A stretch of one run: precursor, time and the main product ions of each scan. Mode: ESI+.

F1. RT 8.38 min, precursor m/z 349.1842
<peaks>
1. pk 173.0801 31
2. pk 349.1828 100
</peaks>

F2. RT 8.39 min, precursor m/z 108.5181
<peaks>
1. pk 105.9156 100
</peaks>

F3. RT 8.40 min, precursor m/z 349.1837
<peaks>
1. pk 259.0435 16
2. pk 311.1279 26
3. pk 349.1853 100
</peaks>

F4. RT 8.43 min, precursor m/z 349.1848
<peaks>
1. pk 314.1328 5
2. pk 331.3059 15
3. pk 349.1797 100
</peaks>

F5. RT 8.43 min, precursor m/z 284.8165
<peaks>
1. pk 182.8902 59
2. pk 211.1269 100
3. pk 234.8690 18
4. pk 240.9153 84
5. pk 244.1314 59
6. pk 244.9547 74
7. pk 268.0708 74
8. pk 279.9007 51
</peaks>

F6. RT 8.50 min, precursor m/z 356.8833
<peaks>
1. pk 190.8915 20
2. pk 208.9026 29
3. pk 218.9352 58
4. pk 223.9030 53
5. pk 241.9159 38
6. pk 255.1031 37
7. pk 282.2762 36
8. pk 297.7707 13
9. pk 308.9057 34
10. pk 309.9011 37
11. pk 320.8592 40
12. pk 338.8683 100
13. pk 355.2296 33
</peaks>

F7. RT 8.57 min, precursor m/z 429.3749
<peaks>
1. pk 117.1472 17
2. pk 196.1184 66
3. pk 203.1802 73
4. pk 220.2154 66
5. pk 226.2130 79
6. pk 226.9509 61
7. pk 243.1732 59
8. pk 247.9074 17
9. pk 268.2221 30
10. pk 285.2659 49
11. pk 333.0339 17
12. pk 389.1802 80
13. pk 412.3586 49
14. pk 427.2266 100
15. pk 427.3167 82
</peaks>

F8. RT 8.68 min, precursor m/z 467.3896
<peaks>
1. pk 94.0335 5
2. pk 127.0871 18
3. pk 203.1758 12
4. pk 216.8010 20
5. pk 257.0245 13
6. pk 284.7993 15
7. pk 297.0948 14
8. pk 374.8079 19
9. pk 400.9948 18
10. pk 422.3778 18
11. pk 422.7223 15
12. pk 422.7953 10
13. pk 440.7899 18
14. pk 465.3293 18
15. pk 465.3679 60
16. pk 467.3852 100
</peaks>

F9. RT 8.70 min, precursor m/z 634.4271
<peaks>
1. pk 90.0632 3
2. pk 133.0853 9
3. pk 143.1230 5
4. pk 177.1145 6
5. pk 276.1546 5
6. pk 289.1662 4
7. pk 298.8444 5
8. pk 301.8899 4
9. pk 379.1527 5
10. pk 400.7734 3
11. pk 500.8122 8
12. pk 590.7089 4
13. pk 592.1987 5
14. pk 631.4072 6
15. pk 631.9161 4
16. pk 632.4445 11
17. pk 632.7073 9
18. pk 634.4262 100
</peaks>

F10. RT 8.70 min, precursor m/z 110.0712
<peaks>
1. pk 109.0743 30
2. pk 110.0727 100
3. pk 110.0946 43
</peaks>

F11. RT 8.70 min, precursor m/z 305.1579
<peaks>
1. pk 177.9480 6
2. pk 189.1709 5
3. pk 248.2460 6
4. pk 260.2421 6
5. pk 263.8849 6
6. pk 286.8150 6
7. pk 305.1559 100
</peaks>

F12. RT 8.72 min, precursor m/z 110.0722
<peaks>
1. pk 88.0327 4
2. pk 98.8862 7
3. pk 102.9570 19
4. pk 110.0724 100
</peaks>

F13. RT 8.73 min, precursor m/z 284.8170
<peaks>
1. pk 124.0853 65
2. pk 198.8626 71
3. pk 199.0992 63
4. pk 216.9212 95
5. pk 218.9145 64
6. pk 218.9342 63
7. pk 222.9099 100
8. pk 233.8911 16
9. pk 240.9218 96
10. pk 241.0030 81
11. pk 263.8871 79
12. pk 279.9048 83
</peaks>

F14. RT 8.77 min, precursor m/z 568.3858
<peaks>
1. pk 95.0875 10
2. pk 157.1220 8
3. pk 281.2796 9
4. pk 282.2782 16
5. pk 283.2944 8
6. pk 298.2697 9
7. pk 299.2979 9
8. pk 309.3273 7
9. pk 310.3184 24
10. pk 311.3079 8
11. pk 327.3405 7
12. pk 368.8453 9
13. pk 460.8004 10
14. pk 527.9847 9
15. pk 565.5656 49
16. pk 565.8818 7
17. pk 566.5678 31
18. pk 568.3860 100
</peaks>

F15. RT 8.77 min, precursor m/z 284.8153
<peaks>
1. pk 123.9617 11
2. pk 210.8818 26
3. pk 216.9657 39
4. pk 218.9252 44
5. pk 219.0686 44
6. pk 222.9093 100
7. pk 233.8958 60
8. pk 240.8398 49
9. pk 240.9244 90
10. pk 263.8832 32
11. pk 281.8920 39
12. pk 283.1634 41
</peaks>

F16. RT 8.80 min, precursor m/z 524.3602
<peaks>
1. pk 190.9022 29
2. pk 291.1998 7
3. pk 304.8729 10
4. pk 360.8647 12
5. pk 373.2102 12
6. pk 383.0107 3
7. pk 384.8074 7
8. pk 420.8367 7
9. pk 436.0334 13
10. pk 460.8104 11
11. pk 483.0844 2
12. pk 496.7829 14
13. pk 521.3096 14
14. pk 522.4559 8
15. pk 522.6178 13
16. pk 524.3600 100
</peaks>

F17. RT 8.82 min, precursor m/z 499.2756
<peaks>
1. pk 218.9388 13
2. pk 282.8370 12
3. pk 300.8712 8
4. pk 301.8818 11
5. pk 323.9751 6
6. pk 362.9300 8
7. pk 396.3678 3
8. pk 400.8132 15
9. pk 412.7528 2
10. pk 443.7624 14
11. pk 447.1441 9
12. pk 451.9872 8
13. pk 457.3022 8
14. pk 478.9538 17
15. pk 497.3488 6
16. pk 499.2775 100
</peaks>

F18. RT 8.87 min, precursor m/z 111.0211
<peaks>
1. pk 110.0729 39
2. pk 111.0555 61
3. pk 111.0705 41
4. pk 111.0939 100
</peaks>

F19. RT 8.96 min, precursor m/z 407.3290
<peaks>
1. pk 314.8479 12
2. pk 336.9459 10
3. pk 342.8231 10
4. pk 362.8205 3
5. pk 405.0220 12
6. pk 405.3264 2
7. pk 407.3251 100
</peaks>

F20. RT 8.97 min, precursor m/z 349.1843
<peaks>
1. pk 211.7915 3
2. pk 217.1129 11
3. pk 349.1875 100
</peaks>

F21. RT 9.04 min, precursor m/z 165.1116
<peaks>
1. pk 96.9229 43
2. pk 147.0557 38
3. pk 165.1100 100
</peaks>

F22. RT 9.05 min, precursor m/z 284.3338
<peaks>
1. pk 216.9212 51
2. pk 240.9176 37
3. pk 261.9038 28
4. pk 265.1808 26
5. pk 280.9990 38
6. pk 284.3302 100
</peaks>

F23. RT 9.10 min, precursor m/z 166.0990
<peaks>
1. pk 107.0582 4
2. pk 125.0683 19
3. pk 166.0999 100
</peaks>

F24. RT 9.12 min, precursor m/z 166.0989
<peaks>
1. pk 107.0591 25
2. pk 124.0850 57
3. pk 124.1284 26
4. pk 125.0824 29
5. pk 166.1005 100
</peaks>

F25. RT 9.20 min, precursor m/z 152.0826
<peaks>
1. pk 82.9476 38
2. pk 134.0739 100
3. pk 152.0851 59
</peaks>

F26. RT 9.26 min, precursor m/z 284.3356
<peaks>
1. pk 217.0885 100
2. pk 218.9358 66
</peaks>

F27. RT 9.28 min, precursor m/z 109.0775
<peaks>
1. pk 81.1190 4
2. pk 109.0783 100
</peaks>

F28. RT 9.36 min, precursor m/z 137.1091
<peaks>
1. pk 136.0751 17
2. pk 137.0838 24
3. pk 137.1072 100
</peaks>

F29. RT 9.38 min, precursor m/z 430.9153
<peaks>
1. pk 158.9676 83
2. pk 176.9719 23
3. pk 226.9521 100
4. pk 244.9538 21
5. pk 300.8761 71
6. pk 301.8742 28
7. pk 302.8787 14
8. pk 322.8639 23
9. pk 322.9190 12
10. pk 340.9466 26
11. pk 344.8068 28
12. pk 360.9712 23
13. pk 362.9312 48
14. pk 387.0353 17
15. pk 387.8760 30
16. pk 388.1688 20
17. pk 390.9681 39
18. pk 429.2832 26
</peaks>

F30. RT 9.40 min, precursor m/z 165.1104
<peaks>
1. pk 124.0847 100
2. pk 147.0631 37
3. pk 147.9336 96
4. pk 148.0819 70
5. pk 165.1093 99
</peaks>

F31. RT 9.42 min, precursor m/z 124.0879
<peaks>
1. pk 123.0448 2
2. pk 123.0915 10
3. pk 123.9621 2
4. pk 124.0305 2
5. pk 124.0868 100
6. pk 124.1171 1
</peaks>

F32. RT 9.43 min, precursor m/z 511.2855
<peaks>
1. pk 142.9372 100
2. pk 144.9413 11
3. pk 160.9521 12
4. pk 173.0735 10
5. pk 175.9580 12
6. pk 241.9123 8
7. pk 283.2093 12
8. pk 313.1413 17
9. pk 317.0200 12
10. pk 346.7954 12
11. pk 352.8664 11
12. pk 376.9789 9
13. pk 399.8396 13
14. pk 421.7722 11
15. pk 439.0421 8
16. pk 445.0161 11
17. pk 473.2379 10
18. pk 511.2818 47
</peaks>

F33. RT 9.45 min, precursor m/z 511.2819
<peaks>
1. pk 142.9386 100
2. pk 148.1460 9
3. pk 161.9515 6
4. pk 256.8876 7
5. pk 262.8640 9
6. pk 294.9380 13
7. pk 302.8152 6
8. pk 308.9039 9
9. pk 309.8979 9
10. pk 309.9695 7
11. pk 322.8647 10
12. pk 360.8365 5
13. pk 428.8436 9
14. pk 445.8138 7
15. pk 447.3344 11
16. pk 455.1835 7
17. pk 465.0536 10
18. pk 469.3751 14
</peaks>

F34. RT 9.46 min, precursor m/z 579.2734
<peaks>
1. pk 156.0566 22
2. pk 164.9217 100
3. pk 166.9268 16
4. pk 180.9498 18
5. pk 210.9258 63
6. pk 240.9037 16
7. pk 284.8870 16
8. pk 308.9011 12
9. pk 330.8873 12
10. pk 386.8040 12
11. pk 445.9029 16
12. pk 469.3821 19
13. pk 511.3027 17
14. pk 530.8010 14
15. pk 539.2883 26
16. pk 540.7642 21
17. pk 560.9071 14
18. pk 579.2737 12
</peaks>

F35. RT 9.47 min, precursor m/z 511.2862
<peaks>
1. pk 89.0607 7
2. pk 142.9384 100
3. pk 144.9373 6
4. pk 160.9457 22
5. pk 230.0595 5
6. pk 240.2628 4
7. pk 252.9758 8
8. pk 262.8653 5
9. pk 287.1672 5
10. pk 302.8638 4
11. pk 328.8877 9
12. pk 422.8348 5
13. pk 468.8239 5
14. pk 469.3756 11
15. pk 470.3931 7
16. pk 471.3971 6
17. pk 481.7520 6
18. pk 511.2851 42
</peaks>

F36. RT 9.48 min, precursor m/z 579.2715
<peaks>
1. pk 142.9393 8
2. pk 164.9191 100
3. pk 164.9540 6
4. pk 166.9148 9
5. pk 170.9963 7
6. pk 182.9337 11
7. pk 210.9272 19
8. pk 240.9109 7
9. pk 250.9053 6
10. pk 263.9049 6
11. pk 298.2731 6
12. pk 306.1292 8
13. pk 312.8891 7
14. pk 374.9518 8
15. pk 424.8174 11
16. pk 430.8427 6
17. pk 440.8247 7
18. pk 529.7941 9
</peaks>

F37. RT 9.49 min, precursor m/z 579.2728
<peaks>
1. pk 164.9201 100
2. pk 166.9195 5
3. pk 166.9491 9
4. pk 207.0998 4
5. pk 210.9280 13
6. pk 240.9187 3
7. pk 241.9259 4
8. pk 245.1477 4
9. pk 280.8712 4
10. pk 308.9091 10
11. pk 382.8161 4
12. pk 387.0883 3
13. pk 422.8343 4
14. pk 534.8545 6
15. pk 545.3816 5
16. pk 576.4690 4
17. pk 576.4966 4
18. pk 579.2785 4
</peaks>

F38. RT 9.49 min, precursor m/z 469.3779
<peaks>
1. pk 164.2061 3
2. pk 265.0711 3
3. pk 268.9557 22
4. pk 286.1303 17
5. pk 287.1749 17
6. pk 304.9802 9
7. pk 333.0777 10
8. pk 363.8456 10
9. pk 371.1515 12
10. pk 379.7967 9
11. pk 423.0744 11
12. pk 424.0620 6
13. pk 441.8306 10
14. pk 442.7995 10
15. pk 467.4256 5
16. pk 469.3808 100
</peaks>

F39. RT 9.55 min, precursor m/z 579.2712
<peaks>
1. pk 142.9431 9
2. pk 164.9229 100
3. pk 166.9139 8
4. pk 210.9255 16
5. pk 210.9793 10
6. pk 222.9082 10
7. pk 255.2260 12
8. pk 280.8799 10
9. pk 312.3054 9
10. pk 331.8794 11
11. pk 380.8900 10
12. pk 382.8294 10
13. pk 442.9480 8
14. pk 460.8268 11
15. pk 464.7462 12
16. pk 496.7794 9
17. pk 518.7872 8
18. pk 539.0156 9
</peaks>

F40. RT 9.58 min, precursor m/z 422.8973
<peaks>
1. pk 200.9192 41
2. pk 222.9094 86
3. pk 226.9457 40
4. pk 240.9248 100
5. pk 242.8480 35
6. pk 260.9320 29
7. pk 284.8218 40
8. pk 300.8822 39
9. pk 303.8833 30
10. pk 308.9073 66
11. pk 342.8642 38
12. pk 352.7993 36
13. pk 354.9781 59
14. pk 356.0788 30
15. pk 360.8552 64
16. pk 376.8967 82
17. pk 386.2288 45
18. pk 420.3555 29
</peaks>

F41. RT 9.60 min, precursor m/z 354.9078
<peaks>
1. pk 90.9748 33
2. pk 124.1534 8
3. pk 226.9530 100
4. pk 240.9151 46
5. pk 241.9181 32
6. pk 278.9061 28
7. pk 286.1126 28
8. pk 286.9889 31
9. pk 308.9003 18
10. pk 309.9072 25
11. pk 353.2505 39
</peaks>

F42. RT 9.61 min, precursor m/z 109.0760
<peaks>
1. pk 109.0765 100
2. pk 109.1075 19
</peaks>

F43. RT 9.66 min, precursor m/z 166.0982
<peaks>
1. pk 97.8786 18
2. pk 124.0786 17
3. pk 127.0633 100
4. pk 127.0856 40
5. pk 129.9132 18
</peaks>

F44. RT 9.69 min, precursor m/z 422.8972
<peaks>
1. pk 158.9736 24
2. pk 175.0069 21
3. pk 216.9335 27
4. pk 222.9076 70
5. pk 224.9009 20
6. pk 226.9467 25
7. pk 240.9148 100
8. pk 245.8855 28
9. pk 262.9057 20
10. pk 280.9070 20
11. pk 284.9046 20
12. pk 290.8895 19
13. pk 308.9106 76
14. pk 310.8261 21
15. pk 343.8450 24
16. pk 349.8951 18
17. pk 376.8935 48
18. pk 421.2051 40
</peaks>

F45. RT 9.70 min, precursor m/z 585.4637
<peaks>
1. pk 216.9186 5
2. pk 282.9052 5
3. pk 310.9253 5
4. pk 322.8681 8
5. pk 382.8444 6
6. pk 400.8408 6
7. pk 417.2676 5
8. pk 423.8238 4
9. pk 434.8847 6
10. pk 442.8128 4
11. pk 452.1662 4
12. pk 468.8327 5
13. pk 499.1642 4
14. pk 515.4530 6
15. pk 518.7787 6
16. pk 520.7633 6
17. pk 583.4828 8
18. pk 585.4647 100
</peaks>

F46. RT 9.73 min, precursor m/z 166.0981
<peaks>
1. pk 165.1127 100
2. pk 166.0659 18
3. pk 166.0942 31
4. pk 166.1294 20
</peaks>

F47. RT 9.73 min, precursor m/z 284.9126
<peaks>
1. pk 80.9451 52
2. pk 90.9777 100
3. pk 158.9383 61
4. pk 182.9533 11
5. pk 216.9157 48
6. pk 218.9228 61
7. pk 222.9065 14
8. pk 226.9491 26
9. pk 240.9170 43
10. pk 283.1934 52
11. pk 283.2737 52
</peaks>

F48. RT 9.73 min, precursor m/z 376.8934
<peaks>
1. pk 80.9515 32
2. pk 82.9431 17
3. pk 140.9790 25
4. pk 179.0853 17
5. pk 183.0848 5
6. pk 222.8996 20
7. pk 226.9521 27
8. pk 240.9134 100
9. pk 242.9360 18
10. pk 309.1605 8
11. pk 311.0009 20
12. pk 316.9128 21
13. pk 375.2274 14
</peaks>

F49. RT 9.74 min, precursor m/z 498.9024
<peaks>
1. pk 158.9641 40
2. pk 226.9535 100
3. pk 228.9520 23
4. pk 243.9155 23
5. pk 254.2479 19
6. pk 256.8853 16
7. pk 294.9318 15
8. pk 322.8637 39
9. pk 328.8732 15
10. pk 329.9395 14
11. pk 390.8580 32
12. pk 391.8554 25
13. pk 430.9644 17
14. pk 436.8643 27
15. pk 437.8156 16
16. pk 437.8628 25
17. pk 496.5034 15
18. pk 497.3935 30
</peaks>

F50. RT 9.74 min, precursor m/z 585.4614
<peaks>
1. pk 110.0725 23
2. pk 124.0844 21
3. pk 226.9481 16
4. pk 308.9055 15
5. pk 324.0074 19
6. pk 355.0776 19
7. pk 382.8457 15
8. pk 383.8320 46
9. pk 386.7956 21
10. pk 406.8078 29
11. pk 446.9603 15
12. pk 448.0327 19
13. pk 470.8557 28
14. pk 520.7744 29
15. pk 521.7679 19
16. pk 522.7689 14
17. pk 538.8105 16
18. pk 585.4685 100
</peaks>

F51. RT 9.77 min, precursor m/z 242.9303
<peaks>
1. pk 107.9677 100
2. pk 158.9609 39
3. pk 175.9519 39
4. pk 176.0593 50
5. pk 241.2345 41
</peaks>

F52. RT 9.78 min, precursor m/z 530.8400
<peaks>
1. pk 216.9277 16
2. pk 226.9537 100
3. pk 249.1408 16
4. pk 294.9389 8
5. pk 326.9486 19
6. pk 364.9844 17
7. pk 392.9111 7
8. pk 396.7993 10
9. pk 422.7854 19
10. pk 422.8517 28
11. pk 440.7841 14
12. pk 465.2061 14
13. pk 468.8300 22
</peaks>

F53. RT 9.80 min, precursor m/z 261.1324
<peaks>
1. pk 260.1533 2
2. pk 260.9352 4
3. pk 261.0981 6
4. pk 261.1297 100
</peaks>

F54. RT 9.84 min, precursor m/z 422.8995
<peaks>
1. pk 184.9024 15
2. pk 216.9090 22
3. pk 218.9199 14
4. pk 222.9052 73
5. pk 226.9527 25
6. pk 240.9162 100
7. pk 242.9169 17
8. pk 246.8904 17
9. pk 285.0849 14
10. pk 294.8720 15
11. pk 308.8994 24
12. pk 310.9065 30
13. pk 342.8429 23
14. pk 348.8929 21
15. pk 351.8946 15
16. pk 360.8373 20
17. pk 378.8590 19
18. pk 378.8905 15
</peaks>

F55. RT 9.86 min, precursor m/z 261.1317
<peaks>
1. pk 232.1416 4
2. pk 261.1301 100
</peaks>

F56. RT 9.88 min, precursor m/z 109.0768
<peaks>
1. pk 90.5864 4
2. pk 109.0757 100
</peaks>

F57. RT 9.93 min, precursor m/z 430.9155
<peaks>
1. pk 90.9765 37
2. pk 175.9556 5
3. pk 226.9207 18
4. pk 226.9517 100
5. pk 227.0210 13
6. pk 232.2148 12
7. pk 282.8759 19
8. pk 300.8862 74
9. pk 300.9205 20
10. pk 322.8579 27
11. pk 323.9116 21
12. pk 335.7957 5
13. pk 340.8878 15
14. pk 362.9211 31
15. pk 368.8202 12
16. pk 368.8727 35
17. pk 414.1833 18
</peaks>

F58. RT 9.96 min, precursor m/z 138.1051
<peaks>
1. pk 84.9592 59
2. pk 86.0884 1
3. pk 102.9694 4
4. pk 120.9829 50
5. pk 121.0767 13
6. pk 138.1031 100
</peaks>

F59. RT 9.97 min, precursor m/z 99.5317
<peaks>
1. pk 74.9383 2
2. pk 79.0181 39
3. pk 82.0173 1
4. pk 88.0233 100
5. pk 89.0017 2
6. pk 89.0247 2
7. pk 97.0099 8
8. pk 97.0289 62
</peaks>

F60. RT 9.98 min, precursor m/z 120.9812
<peaks>
1. pk 84.9599 100
2. pk 84.9927 1
3. pk 102.9706 48
4. pk 120.9807 40
</peaks>

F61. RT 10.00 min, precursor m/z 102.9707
<peaks>
1. pk 79.0189 12
2. pk 82.0409 4
3. pk 84.9598 100
4. pk 84.9899 2
5. pk 85.9662 2
6. pk 88.0227 23
7. pk 90.0199 3
8. pk 95.0632 2
9. pk 96.8804 2
10. pk 97.0283 16
11. pk 100.0323 4
12. pk 102.9703 37
</peaks>

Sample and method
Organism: Homo sapiens
MS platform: maXis
Study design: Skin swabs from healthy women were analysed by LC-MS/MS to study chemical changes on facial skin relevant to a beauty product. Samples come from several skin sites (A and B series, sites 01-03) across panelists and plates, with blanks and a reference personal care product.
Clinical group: healthy
Extract: ethanol-water 1:1
Method: C18 reverse phase, ESI positive, maXis
Material: facial skin swab
Dataset: Shiseido skin samples
Repository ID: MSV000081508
